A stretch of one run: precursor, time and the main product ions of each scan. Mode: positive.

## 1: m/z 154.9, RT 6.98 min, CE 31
m/z | RelativeIntensity
137.0 | 1.000
136.0 | 0.619
122.1 | 0.426
109.2 | 0.399
93.2 | 0.216
123.1 | 0.210
95.2 | 0.130
127.1 | 0.112
110.1 | 0.110
113.2 | 0.092
121.1 | 0.077
126.1 | 0.073
111.2 | 0.065
108.1 | 0.061
138.1 | 0.053
97.1 | 0.038
81.2 | 0.034
112.2 | 0.029
125.4 | 0.027
96.3 | 0.025
94.4 | 0.024
99.2 | 0.022
83.1 | 0.021
119.3 | 0.021

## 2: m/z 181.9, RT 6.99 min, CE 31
m/z | RelativeIntensity
134.1 | 1.000
133.1 | 0.471
135.1 | 0.439
164.0 | 0.323
163.3 | 0.144
154.1 | 0.061
136.2 | 0.061
153.0 | 0.036
165.0 | 0.031
149.1 | 0.031
162.2 | 0.030
140.1 | 0.022

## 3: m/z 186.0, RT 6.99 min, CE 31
m/z | RelativeIntensity
170.0 | 1.000
169.1 | 0.891
167.1 | 0.801
168.2 | 0.398
110.1 | 0.385
142.9 | 0.222
123.2 | 0.188
139.1 | 0.179
157.1 | 0.154
151.2 | 0.141
120.1 | 0.119
104.1 | 0.104
95.0 | 0.085
149.1 | 0.073
140.1 | 0.065
138.1 | 0.064
158.2 | 0.057
153.1 | 0.053
77.1 | 0.051
125.1 | 0.049
126.1 | 0.047
111.2 | 0.047
150.2 | 0.039
141.1 | 0.037
109.5 | 0.029
129.2 | 0.024
115.1 | 0.023
100.1 | 0.021

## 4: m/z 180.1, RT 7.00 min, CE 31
m/z | RelativeIntensity
163.1 | 1.000
134.1 | 0.981
133.1 | 0.974
151.0 | 0.714
162.0 | 0.632
152.1 | 0.305
135.2 | 0.272
161.0 | 0.216
147.0 | 0.109
132.1 | 0.093
147.9 | 0.056
137.1 | 0.046
145.0 | 0.042
164.9 | 0.042
123.1 | 0.041
153.1 | 0.041
105.1 | 0.035
121.2 | 0.032
119.1 | 0.031
138.1 | 0.029
149.1 | 0.029
136.2 | 0.021
107.3 | 0.020

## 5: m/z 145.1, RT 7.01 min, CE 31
m/z | RelativeIntensity
127.0 | 1.000
99.1 | 0.259
85.1 | 0.181
102.0 | 0.089
98.3 | 0.045
103.1 | 0.025
117.1 | 0.023

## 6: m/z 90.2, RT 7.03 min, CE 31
m/z | RelativeIntensity
72.0 | 1.000
62.2 | 0.458
61.4 | 0.151
73.2 | 0.077
90.3 | 0.033

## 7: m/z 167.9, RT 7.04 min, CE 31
m/z | RelativeIntensity
150.0 | 1.000
149.0 | 0.381
121.0 | 0.339
151.1 | 0.231
139.1 | 0.223
140.1 | 0.204
123.2 | 0.110
107.2 | 0.107
122.2 | 0.103
125.2 | 0.090
126.0 | 0.060
136.1 | 0.048
111.1 | 0.042
105.1 | 0.038
124.1 | 0.036
109.1 | 0.031
135.1 | 0.030
97.2 | 0.023

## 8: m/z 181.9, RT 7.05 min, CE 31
m/z | RelativeIntensity
134.2 | 1.000
133.1 | 0.481
135.1 | 0.449
164.0 | 0.425
163.2 | 0.166
136.1 | 0.079
154.1 | 0.057
162.0 | 0.032
149.0 | 0.029
153.1 | 0.026
161.0 | 0.024
165.1 | 0.022

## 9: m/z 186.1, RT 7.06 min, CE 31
m/z | RelativeIntensity
170.0 | 1.000
169.1 | 0.888
167.1 | 0.618
168.2 | 0.367
110.1 | 0.359
142.9 | 0.228
123.1 | 0.203
120.1 | 0.142
157.1 | 0.125
151.1 | 0.122
139.1 | 0.119
104.1 | 0.101
95.1 | 0.094
140.2 | 0.076
77.1 | 0.067
138.3 | 0.065
158.1 | 0.052
149.2 | 0.049
153.1 | 0.045
126.2 | 0.040
111.2 | 0.037
141.2 | 0.031
150.3 | 0.029
154.2 | 0.029
144.1 | 0.028
125.1 | 0.025
97.1 | 0.025
75.1 | 0.023

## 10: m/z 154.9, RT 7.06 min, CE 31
m/z | RelativeIntensity
137.0 | 1.000
135.9 | 0.893
122.1 | 0.444
109.1 | 0.420
93.1 | 0.221
95.2 | 0.133
123.1 | 0.111
126.1 | 0.106
121.1 | 0.100
110.2 | 0.097
127.2 | 0.091
113.2 | 0.063
111.1 | 0.062
108.1 | 0.058
97.2 | 0.055
138.1 | 0.055
81.2 | 0.046
112.1 | 0.042
99.2 | 0.032
94.3 | 0.024
107.2 | 0.024
119.1 | 0.022
125.1 | 0.022
96.2 | 0.021
85.1 | 0.020

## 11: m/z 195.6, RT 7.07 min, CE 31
m/z | RelativeIntensity
177.1 | 1.000
167.1 | 0.448
178.1 | 0.445
163.0 | 0.364
151.9 | 0.356
151.0 | 0.314
149.1 | 0.209
154.0 | 0.186
168.2 | 0.137
164.0 | 0.133
150.1 | 0.096
135.2 | 0.085
180.1 | 0.081
137.2 | 0.076
179.1 | 0.072
133.2 | 0.071
153.1 | 0.065
136.1 | 0.057
148.4 | 0.051
97.2 | 0.043
134.1 | 0.042
89.1 | 0.037
95.3 | 0.031
110.9 | 0.026
81.2 | 0.025
139.2 | 0.022
170.0 | 0.022
159.2 | 0.022

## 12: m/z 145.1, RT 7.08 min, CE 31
m/z | RelativeIntensity
127.0 | 1.000
99.1 | 0.256
85.2 | 0.203
102.0 | 0.110
98.3 | 0.039
103.2 | 0.029
117.1 | 0.024

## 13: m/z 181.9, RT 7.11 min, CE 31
m/z | RelativeIntensity
134.1 | 1.000
164.0 | 0.556
133.2 | 0.533
135.1 | 0.403
163.3 | 0.181
136.2 | 0.058
154.1 | 0.055
162.0 | 0.039
153.1 | 0.026
165.1 | 0.024
149.1 | 0.022

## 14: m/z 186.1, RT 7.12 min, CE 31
m/z | RelativeIntensity
170.1 | 1.000
169.0 | 0.655
167.1 | 0.527
110.1 | 0.326
168.3 | 0.304
142.9 | 0.220
123.1 | 0.170
157.2 | 0.114
120.1 | 0.103
104.1 | 0.099
139.2 | 0.095
151.2 | 0.092
95.2 | 0.083
77.1 | 0.062
140.2 | 0.049
158.2 | 0.047
111.2 | 0.037
149.2 | 0.035
138.2 | 0.033
150.3 | 0.030
100.2 | 0.029
125.0 | 0.026
126.2 | 0.024
141.1 | 0.021
153.2 | 0.021

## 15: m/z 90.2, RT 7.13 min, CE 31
m/z | RelativeIntensity
72.1 | 1.000
62.1 | 0.490
61.0 | 0.107
73.2 | 0.094

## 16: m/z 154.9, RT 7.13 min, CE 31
m/z | RelativeIntensity
137.1 | 1.000
136.0 | 0.986
122.1 | 0.451
109.1 | 0.331
93.2 | 0.230
95.1 | 0.159
127.1 | 0.117
110.1 | 0.109
108.0 | 0.100
113.2 | 0.087
126.1 | 0.084
121.1 | 0.077
123.2 | 0.070
111.1 | 0.068
138.2 | 0.045
99.2 | 0.044
112.2 | 0.042
119.2 | 0.035
97.2 | 0.032
81.2 | 0.030
83.2 | 0.025

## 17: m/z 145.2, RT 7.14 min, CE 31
m/z | RelativeIntensity
127.0 | 1.000
99.1 | 0.257
85.1 | 0.206
102.0 | 0.113
98.3 | 0.042
103.1 | 0.024
117.1 | 0.022

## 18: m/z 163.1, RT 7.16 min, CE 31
m/z | RelativeIntensity
107.1 | 1.000
146.0 | 0.738
145.1 | 0.397
89.2 | 0.291
119.1 | 0.230
117.1 | 0.200
132.0 | 0.133
144.1 | 0.102
135.0 | 0.097
135.9 | 0.084
134.0 | 0.078
101.2 | 0.064
147.1 | 0.058
121.2 | 0.055
105.1 | 0.041
118.0 | 0.037
127.2 | 0.032
149.1 | 0.027
120.0 | 0.024
131.1 | 0.023
133.1 | 0.022

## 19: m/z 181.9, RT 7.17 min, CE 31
m/z | RelativeIntensity
134.1 | 1.000
164.0 | 0.511
133.1 | 0.471
135.1 | 0.411
163.2 | 0.178
154.1 | 0.062
136.1 | 0.054
162.1 | 0.038
165.1 | 0.027
153.1 | 0.026

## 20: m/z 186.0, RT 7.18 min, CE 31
m/z | RelativeIntensity
170.0 | 1.000
169.1 | 0.597
167.0 | 0.471
110.1 | 0.330
168.2 | 0.264
143.0 | 0.194
120.1 | 0.129
123.2 | 0.127
139.1 | 0.118
157.1 | 0.104
104.1 | 0.100
95.1 | 0.089
77.1 | 0.079
151.1 | 0.073
140.2 | 0.057
149.1 | 0.049
158.1 | 0.040
111.2 | 0.038
126.2 | 0.038
138.3 | 0.035
100.2 | 0.026
150.3 | 0.025
75.1 | 0.024
125.2 | 0.022
141.1 | 0.021
153.2 | 0.020

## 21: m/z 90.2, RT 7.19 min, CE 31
m/z | RelativeIntensity
72.1 | 1.000
62.0 | 0.592
60.9 | 0.118
73.2 | 0.101

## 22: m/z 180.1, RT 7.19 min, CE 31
m/z | RelativeIntensity
163.1 | 1.000
162.0 | 0.847
134.1 | 0.761
133.1 | 0.759
150.9 | 0.646
161.2 | 0.273
152.2 | 0.270
135.2 | 0.202
132.4 | 0.128
147.0 | 0.065
137.1 | 0.059
145.0 | 0.051
105.2 | 0.046
148.2 | 0.042
165.2 | 0.036
138.0 | 0.035
121.1 | 0.034
153.1 | 0.030
123.2 | 0.025
149.0 | 0.023
120.1 | 0.023

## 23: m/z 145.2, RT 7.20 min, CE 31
m/z | RelativeIntensity
127.0 | 1.000
99.1 | 0.265
85.1 | 0.255
102.0 | 0.122
98.3 | 0.036
103.1 | 0.033
117.1 | 0.022

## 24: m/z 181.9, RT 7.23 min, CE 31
m/z | RelativeIntensity
134.1 | 1.000
164.0 | 0.495
133.1 | 0.449
135.1 | 0.400
163.2 | 0.181
136.2 | 0.063
154.2 | 0.055
153.2 | 0.035
161.9 | 0.034
165.1 | 0.030

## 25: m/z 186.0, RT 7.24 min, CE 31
m/z | RelativeIntensity
170.0 | 1.000
169.1 | 0.782
167.1 | 0.625
168.2 | 0.302
110.2 | 0.295
123.2 | 0.169
143.1 | 0.148
139.1 | 0.146
151.0 | 0.145
120.0 | 0.132
157.1 | 0.131
104.1 | 0.108
95.0 | 0.082
77.1 | 0.065
111.2 | 0.050
140.2 | 0.048
158.1 | 0.047
142.3 | 0.036
126.0 | 0.036
149.1 | 0.036
109.5 | 0.033
153.1 | 0.033
125.1 | 0.031
100.2 | 0.031
138.1 | 0.028
97.1 | 0.022
141.0 | 0.021

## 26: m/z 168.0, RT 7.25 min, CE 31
m/z | RelativeIntensity
150.0 | 1.000
149.1 | 0.662
121.2 | 0.505
139.1 | 0.400
151.1 | 0.271
140.2 | 0.258
122.2 | 0.174
123.2 | 0.166
125.1 | 0.144
107.2 | 0.125
126.1 | 0.084
131.2 | 0.064
105.1 | 0.061
109.1 | 0.060
120.2 | 0.059
124.1 | 0.053
106.6 | 0.050
111.1 | 0.050
95.1 | 0.044
136.1 | 0.041
81.2 | 0.031
97.2 | 0.029
83.1 | 0.023
93.2 | 0.022
110.2 | 0.021
141.2 | 0.020

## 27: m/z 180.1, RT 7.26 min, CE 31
m/z | RelativeIntensity
163.1 | 1.000
134.1 | 0.888
133.2 | 0.831
162.0 | 0.664
150.9 | 0.459
152.1 | 0.245
161.2 | 0.231
135.1 | 0.209
132.0 | 0.064
123.0 | 0.046
105.1 | 0.045
145.1 | 0.034
138.2 | 0.030
119.3 | 0.029
137.2 | 0.029
148.0 | 0.028
144.4 | 0.025
121.2 | 0.023
164.6 | 0.022
153.2 | 0.022
136.2 | 0.020

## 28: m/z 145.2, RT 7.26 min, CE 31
m/z | RelativeIntensity
127.0 | 1.000
99.2 | 0.254
85.1 | 0.238
102.0 | 0.109
98.2 | 0.032
103.2 | 0.029

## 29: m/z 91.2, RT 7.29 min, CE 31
m/z | RelativeIntensity
73.1 | 1.000

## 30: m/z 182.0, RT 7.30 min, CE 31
m/z | RelativeIntensity
134.1 | 1.000
164.0 | 0.521
133.2 | 0.468
135.1 | 0.427
163.3 | 0.176
136.1 | 0.064
154.1 | 0.053
162.0 | 0.034
165.0 | 0.027
153.1 | 0.026

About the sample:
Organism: Rattus norvegicus
Acquired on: Thermo Q Exactive Orbitrap
Study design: Study of cerebral metabolite pools in rat brain after acute cocaine injection and after withdrawal following repeated cocaine, compared with controls.
Method: positive mode, reversed phase C18-PFP
Material: brain tissue
Sample: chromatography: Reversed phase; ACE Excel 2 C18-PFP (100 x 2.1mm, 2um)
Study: Cocaine administration and withdrawal
